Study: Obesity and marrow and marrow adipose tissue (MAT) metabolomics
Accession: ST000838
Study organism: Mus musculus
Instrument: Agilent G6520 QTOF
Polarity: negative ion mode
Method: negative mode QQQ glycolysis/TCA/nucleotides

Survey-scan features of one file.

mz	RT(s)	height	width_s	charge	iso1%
174.831	1010	1.6e3	7	-	-
257.934	1010	9.4e2	8	-	-
168.837	1011	2.3e3	7	-	-
396.867	1014	1.4e3	34	-	-
59.014	1016	2.5e3	6	-	-
329.032	1016	2.2e3	12	-	-
188.983	1016	1.5e3	24	-	-
309.104	1017	1.2e3	29	-	-
291.090	1020	1.4e3	12	-	-
433.302	1020	1.2e3	8	-	-
365.890	1022	9.1e2	25	-	-
352.859	1024	1.0e3	15	-	-
344.007	1024	9.2e2	12	-	-
211.056	1025	1.2e3	7	-	-
187.098	1026	1.3e3	19	-	-
294.890	1026	1.0e3	26	-	-
256.238	1026	9.7e2	62	-	-
396.865	1027	1.5e3	22	-	-
145.051	1027	9.0e2	21	-	-
345.092	1029	1.0e3	31	-	-
313.055	1029	9.5e2	26	-	-
517.288	1029	8.9e2	33	-	-
529.296	1033	9.0e2	34	-	-
515.287	1034	1.1e3	56	-	-
137.028	1038	3.0e4	9	-	-
119.018	1038	8.1e3	9	-	-
115.004	1038	1.9e3	9	-	-
241.004	1038	1.1e3	9	-	-
117.020	1038	8.8e2	8	-	-
133.015	1039	6.5e3	9	1	7
74.024	1039	1.3e3	9	-	-
284.269	1040	9.4e2	37	-	-
168.836	1043	1.8e3	10	-	-
170.834	1044	3.4e3	9	-	-
172.831	1044	2.6e3	10	-	-
174.829	1044	1.4e3	10	-	-
256.237	1045	9.2e2	20	-	-
59.015	1049	1.8e3	9	-	-
664.122	1051	1.1e3	8	-	-
138.978	1051	9.7e2	12	-	-
345.094	1051	8.8e2	9	-	-
784.154	1052	7.2e3	8	1	35
505.285	1052	9.2e2	61	-	-
327.018	1053	1.0e3	34	-	-
289.910	1055	9.1e2	28	-	-
352.859	1056	1.0e3	23	-	-
515.292	1057	8.8e2	8	-	-
364.891	1058	4.1e3	32	-	-
529.292	1058	9.0e2	33	-	-
530.322	1058	9.0e2	61	-	-
288.912	1059	5.1e3	31	-	-
503.278	1059	1.8e3	274	-	-
287.914	1061	2.1e3	30	-	-
195.811	1061	1.4e3	137	-	-
348.876	1061	9.5e2	43	-	-
515.286	1065	1.1e3	98	-	-
346.878	1066	1.4e3	20	-	-
229.012	1067	2.4e3	8	-	-
171.007	1071	3.0e3	8	-	-
194.908	1074	1.2e3	40	-	-
326.964	1074	9.1e2	6	-	-
265.043	1075	1.1e4	10	-	-
259.023	1075	3.1e3	14	-	-
252.916	1076	4.5e3	5	-	-
426.885	1076	2.0e3	6	-	-
363.011	1076	1.9e3	6	-	-
96.964	1076	1.6e3	4	-	-
408.872	1076	1.1e3	4	-	-
421.000	1076	9.5e2	6	-	-
291.085	1077	2.6e3	7	-	-
289.033	1078	3.3e3	9	-	-
309.103	1078	1.3e3	71	-	-
366.925	1079	3.1e3	9	-	-
59.014	1080	2.8e3	4	-	-
270.939	1081	1.6e3	9	-	-
198.955	1081	1.4e3	26	-	-
270.936	1082	1.4e3	12	-	-
513.298	1084	1.0e3	114	-	-
490.284	1087	9.6e2	52	-	-
289.917	1088	9.5e2	5	-	-
346.878	1092	1.5e3	149	-	-
290.909	1092	9.0e2	55	-	-
327.017	1096	1.0e3	11	-	-
339.034	1096	9.3e2	71	-	-
59.014	1097	2.1e3	8	-	-
530.321	1097	1.1e3	60	-	-
256.237	1098	1.0e3	35	-	-
361.076	1104	2.7e4	8	-	-
346.058	1104	6.8e3	9	1	16
360.076	1104	2.9e3	8	-	-
419.034	1104	1.2e3	10	-	-
470.258	1104	1.2e3	515	-	-
439.053	1104	1.2e3	8	-	-
165.021	1105	2.0e3	11	-	-
121.030	1106	2.1e3	12	-	-
444.243	1107	1.2e3	229	-	-
504.301	1107	9.2e2	36	-	-
501.269	1109	1.2e3	110	-	-
327.017	1109	1.0e3	13	-	-
274.056	1109	9.4e2	12	-	-
366.891	1110	2.2e3	18	-	-
501.269	1110	1.3e3	37	-	-
59.014	1111	2.6e3	9	-	-
164.835	1115	1.0e3	10	-	-
294.891	1119	9.7e2	69	-	-
170.833	1122	1.9e3	5	-	-
172.832	1122	1.4e3	7	-	-
257.929	1122	1.1e3	22	-	-
174.831	1122	9.0e2	9	-	-
325.021	1124	2.4e3	144	-	-
208.935	1125	7.7e3	329	1	12
281.250	1128	1.3e3	149	-	-
293.892	1130	1.1e3	56	-	-
170.832	1135	1.3e3	7	-	-
327.017	1135	1.1e3	49	-	-
172.832	1135	9.4e2	7	-	-
337.900	1135	9.3e2	100	-	-
164.837	1138	1.1e3	52	-	-
501.266	1138	1.0e3	27	-	-
293.894	1139	1.2e3	11	-	-
268.902	1141	1.4e3	78	-	-
433.296	1151	1.6e3	53	-	-
174.956	1151	1.0e3	39	-	-
281.248	1152	8.8e2	14	-	-
490.284	1155	1.0e3	46	-	-
249.111	1155	9.8e2	10	-	-
504.297	1159	9.9e2	49	-	-
348.877	1159	9.1e2	51	-	-
59.015	1163	3.3e3	8	-	-
134.895	1165	1.7e3	24	-	-
635.359	1165	9.6e2	166	-	-
194.906	1166	1.5e3	21	-	-
513.298	1166	9.6e2	79	1	38
515.281	1166	9.2e2	19	-	-
362.052	1167	4.0e3	8	1	15
272.886	1167	8.9e2	9	-	-
270.899	1168	8.9e2	12	-	-
463.269	1172	2.3e3	223	-	-
234.923	1174	3.6e3	374	-	-
515.287	1175	1.0e3	12	-	-
291.086	1178	1.8e3	11	-	-
325.019	1182	1.9e3	7	1	30
268.900	1182	1.0e3	7	-	-
488.286	1186	1.8e3	268	-	-
505.280	1186	9.4e2	52	-	-
257.927	1188	9.2e2	25	-	-
501.269	1193	1.2e3	84	-	-
210.933	1194	3.7e3	149	-	-
444.243	1196	1.2e3	126	-	-
174.957	1198	9.5e2	11	-	-
515.287	1202	9.1e2	19	-	-
289.910	1203	1.0e3	94	-	-
247.042	1204	1.8e3	191	-	-
275.019	1206	1.9e3	9	-	-
311.906	1206	1.5e3	141	-	-
337.900	1206	9.7e2	41	-	-
487.285	1207	5.5e3	369	-	-
294.891	1207	1.1e3	34	-	-
530.322	1207	1.0e3	82	-	-
364.891	1208	4.8e3	149	1	29
503.278	1208	2.0e3	199	-	-
346.882	1208	1.3e3	7	-	-
335.904	1208	1.1e3	18	-	-
327.018	1208	1.0e3	47	-	-
348.875	1208	9.7e2	11	-	-
233.925	1209	3.9e3	329	-	-
515.283	1209	1.1e3	25	1	36
314.907	1209	9.0e2	85	-	-
286.913	1210	1.3e4	382	1	17
310.903	1210	4.0e3	413	-	-
268.903	1210	1.6e3	40	-	-
352.859	1210	1.1e3	50	-	-
442.868	1210	9.5e2	56	-	-
473.269	1210	9.0e2	52	-	-
462.272	1211	1.6e3	106	-	-
232.926	1212	2.4e4	375	-	-
489.280	1212	2.7e3	381	-	-
366.889	1212	2.4e3	315	-	-
290.908	1212	9.5e2	28	-	-
256.237	1212	9.4e2	43	-	-
312.907	1213	2.4e3	298	-	-
197.809	1213	1.4e3	87	-	-
504.297	1213	9.6e2	22	-	-
270.902	1213	9.3e2	18	-	-
209.936	1214	1.0e3	47	-	-
490.285	1215	9.0e2	27	-	-
474.842	1219	9.2e2	16	-	-
59.015	1220	1.5e3	8	-	-
620.024	1222	2.8e3	9	1	17
742.071	1222	2.5e3	9	1	36
289.912	1223	1.1e3	20	-	-
335.903	1223	9.3e2	10	-	-
207.072	1226	8.9e2	11	-	-
116.026	1228	2.8e3	12	-	-
192.024	1228	1.5e3	14	-	-
197.041	1230	2.3e4	12	-	-
111.009	1231	3.0e3	11	-	-
191.021	1232	2.2e4	13	1	7
378.992	1232	3.1e3	13	1	14
301.015	1232	1.5e3	11	-	-
371.978	1232	9.5e2	9	-	-
372.973	1233	2.9e3	15	-	-
294.995	1233	2.0e3	12	-	-
207.070	1233	1.3e3	35	-	-
473.271	1233	9.6e2	21	-	-
407.282	1234	1.5e3	88	-	-
293.892	1234	1.2e3	263	-	-
196.978	1235	1.9e3	9	-	-
433.298	1236	1.6e3	104	1	31
289.912	1236	9.8e2	18	-	-
530.325	1236	8.8e2	20	-	-
461.270	1237	4.8e3	344	-	-
174.956	1237	1.3e3	25	-	-
198.955	1237	1.1e3	98	-	-
501.268	1237	1.1e3	56	-	-
335.904	1240	1.0e3	48	-	-
249.978	1240	9.3e2	19	-	-
504.303	1241	9.3e2	36	-	-
59.014	1243	6.5e3	5	-	-
289.910	1245	1.1e3	98	-	-
337.900	1245	1.0e3	156	-	-
281.252	1245	9.0e2	7	-	-
346.879	1246	1.2e3	31	-	-
257.929	1247	9.6e2	91	-	-
311.907	1262	1.3e3	61	-	-
504.292	1266	9.5e2	14	-	-
281.248	1266	9.4e2	11	-	-
249.976	1267	9.0e2	62	-	-
173.958	1268	1.3e3	95	-	-
294.890	1272	1.1e3	91	-	-
346.879	1275	1.3e3	54	-	-
442.868	1275	9.5e2	70	-	-
174.956	1277	1.1e3	57	-	-
335.900	1277	1.0e3	9	-	-
335.905	1282	1.0e3	37	-	-
197.041	1282	9.4e2	16	-	-
433.298	1285	1.3e3	78	-	-
198.955	1285	8.9e2	94	-	-
488.286	1286	1.4e3	81	-	-
268.904	1286	9.3e2	7	-	-
501.267	1286	9.1e2	108	-	-
59.014	1289	1.6e3	6	-	-
426.024	1290	3.4e3	12	1	18
209.933	1294	9.6e2	16	-	-
207.070	1303	1.4e3	55	-	-
268.901	1303	1.1e3	30	-	-
473.269	1303	8.9e2	50	-	-
330.921	1315	9.1e2	117	-	-
345.009	1317	2.4e3	9	-	-
294.893	1318	8.8e2	14	-	-
371.871	1322	9.2e2	55	-	-
474.844	1323	1.1e3	168	-	-
808.122	1324	3.0e3	9	1	31
403.557	1324	2.5e3	6	-	-
281.249	1329	9.6e2	30	-	-
174.955	1334	9.8e2	28	-	-
442.019	1341	1.5e3	10	-	-
197.808	1342	1.1e3	46	-	-
293.890	1344	1.1e3	11	-	-
365.890	1348	9.3e2	19	-	-
198.956	1348	9.2e2	105	-	-
268.901	1349	9.2e2	25	-	-
59.014	1354	2.1e3	22	-	-
335.903	1356	9.7e2	53	-	-
311.906	1357	1.4e3	77	-	-
209.935	1357	9.7e2	27	-	-
289.909	1358	1.1e3	28	-	-
294.890	1365	9.9e2	76	-	-
412.826	1367	9.4e2	181	-	-
462.275	1367	8.8e2	7	-	-
174.956	1371	1.1e3	51	-	-
281.247	1371	9.4e2	9	-	-
337.900	1379	1.1e3	79	-	-
59.014	1380	2.5e3	12	-	-
312.907	1381	1.8e3	23	-	-
335.900	1382	9.2e2	12	-	-
281.249	1383	8.9e2	96	-	-
462.272	1388	1.0e3	37	-	-
365.891	1390	9.6e2	42	-	-
312.909	1395	1.9e3	13	-	-
293.892	1395	1.1e3	63	-	-
268.902	1399	1.0e3	25	-	-
346.880	1399	9.6e2	38	-	-
210.931	1400	2.1e3	8	-	-
330.921	1406	1.1e3	35	-	-
247.042	1408	1.2e3	76	-	-
433.300	1411	8.9e2	16	-	-
59.014	1416	4.1e3	8	-	-
312.908	1423	1.9e3	36	-	-
174.957	1431	9.6e2	34	-	-
294.894	1431	9.1e2	29	-	-
59.014	1444	2.9e3	7	-	-
311.906	1449	1.3e3	92	-	-
257.927	1458	9.6e2	27	-	-
59.014	1462	4.3e3	6	-	-
174.956	1470	1.2e3	21	-	-
335.903	1470	1.0e3	112	-	-
370.871	1471	2.9e3	457	-	-
337.901	1472	9.4e2	30	-	-
330.923	1475	9.0e2	47	-	-
198.954	1476	9.1e2	39	-	-
59.014	1477	1.7e3	24	-	-
294.890	1484	9.4e2	29	-	-
442.867	1493	9.9e2	23	-	-
312.907	1494	2.6e3	21	-	-
173.958	1494	1.5e3	11	-	-
337.900	1494	1.2e3	20	-	-
335.901	1494	1.1e3	27	-	-
293.892	1494	1.1e3	53	-	-
371.869	1494	1.0e3	22	-	-
289.910	1494	1.0e3	8	-	-
207.070	1494	1.0e3	7	-	-
174.958	1494	1.0e3	14	-	-
209.935	1495	8.9e2	10	-	-
490.802	1495	8.8e2	21	-	-
335.905	1506	1.1e3	18	-	-
352.858	1508	1.4e3	10	-	-
463.268	1508	1.2e3	4	-	-
293.894	1508	1.2e3	17	-	-
294.890	1508	1.1e3	11	-	-
489.274	1508	9.4e2	12	-	-
128.035	1508	8.8e2	5	-	-
366.886	1509	1.5e3	11	-	-
59.015	1519	3.8e3	13	-	-
283.266	1525	2.3e3	4	-	-
314.907	1525	1.2e3	11	-	-
257.924	1525	9.7e2	8	-	-
198.955	1525	9.2e2	5	-	-
395.870	1525	8.9e2	39	-	-
336.900	1530	4.5e3	16	-	-
258.922	1530	3.3e3	17	-	-
128.036	1530	1.1e3	5	-	-
412.826	1530	1.1e3	5	-	-
174.955	1530	9.8e2	20	-	-
255.234	1531	2.3e3	6	-	-
207.069	1531	1.3e3	5	-	-
59.014	1542	3.0e3	6	-	-
173.958	1543	1.4e3	12	-	-
292.893	1544	5.2e3	8	-	-
255.234	1544	2.5e3	6	-	-
283.265	1544	2.1e3	5	-	-
474.844	1544	1.3e3	7	-	-
397.866	1544	1.2e3	5	-	-
534.811	1544	1.1e3	9	1	54
128.035	1544	9.8e2	4	-	-
311.906	1545	1.5e3	8	-	-
335.905	1545	1.1e3	8	-	-
412.823	1545	9.9e2	26	-	-
314.907	1545	9.6e2	12	-	-
396.866	1571	3.3e3	11	-	-
247.041	1571	1.4e3	5	-	-
311.905	1571	1.2e3	7	-	-
174.955	1571	1.2e3	7	-	-
330.921	1571	9.4e2	19	-	-
283.265	1572	2.5e3	4	-	-
474.844	1572	1.3e3	21	-	-
335.902	1572	1.2e3	37	-	-
338.895	1572	9.1e2	8	-	-
59.014	1576	3.1e3	4	-	-
59.014	1588	3.4e3	12	-	-
247.042	1589	1.6e3	7	-	-
173.958	1589	1.6e3	88	-	-
352.860	1589	1.2e3	6	-	-
330.920	1589	1.2e3	4	-	-
337.898	1589	1.1e3	13	-	-
249.032	1590	9.7e2	8	-	-
314.907	1590	9.1e2	25	-	-
474.847	1601	9.9e2	17	-	-
337.900	1608	9.2e2	21	-	-
59.014	1610	2.4e3	20	-	-
462.275	1613	1.1e3	8	-	-
352.861	1614	1.0e3	34	-	-
462.271	1620	1.4e3	78	-	-
501.274	1620	9.6e2	8	-	-
172.959	1623	1.1e4	157	-	-
280.984	1623	1.2e3	16	-	-
365.891	1623	8.8e2	67	-	-
330.921	1623	8.8e2	20	-	-
487.286	1624	6.1e3	70	1	31
461.271	1624	5.0e3	83	-	-
380.979	1624	2.1e3	18	-	-
463.270	1624	2.0e3	64	-	-
407.283	1624	1.9e3	45	1	37
444.244	1624	1.4e3	58	-	-
293.893	1624	1.1e3	162	-	-
504.299	1624	9.4e2	8	-	-
339.036	1624	9.2e2	8	-	-
473.276	1625	1.1e3	14	-	-
470.259	1625	1.1e3	97	-	-
449.293	1625	8.8e2	20	-	-
501.269	1626	1.3e3	71	-	-
473.270	1626	9.9e2	50	-	-
230.987	1626	9.0e2	28	-	-
430.975	1629	9.9e2	31	-	-
513.298	1630	1.0e3	52	-	-
515.289	1631	1.1e3	29	1	53
248.974	1634	3.8e4	29	1	4
174.955	1634	1.0e3	12	-	-
635.361	1634	9.5e2	94	-	-
154.948	1635	4.1e3	143	-	-
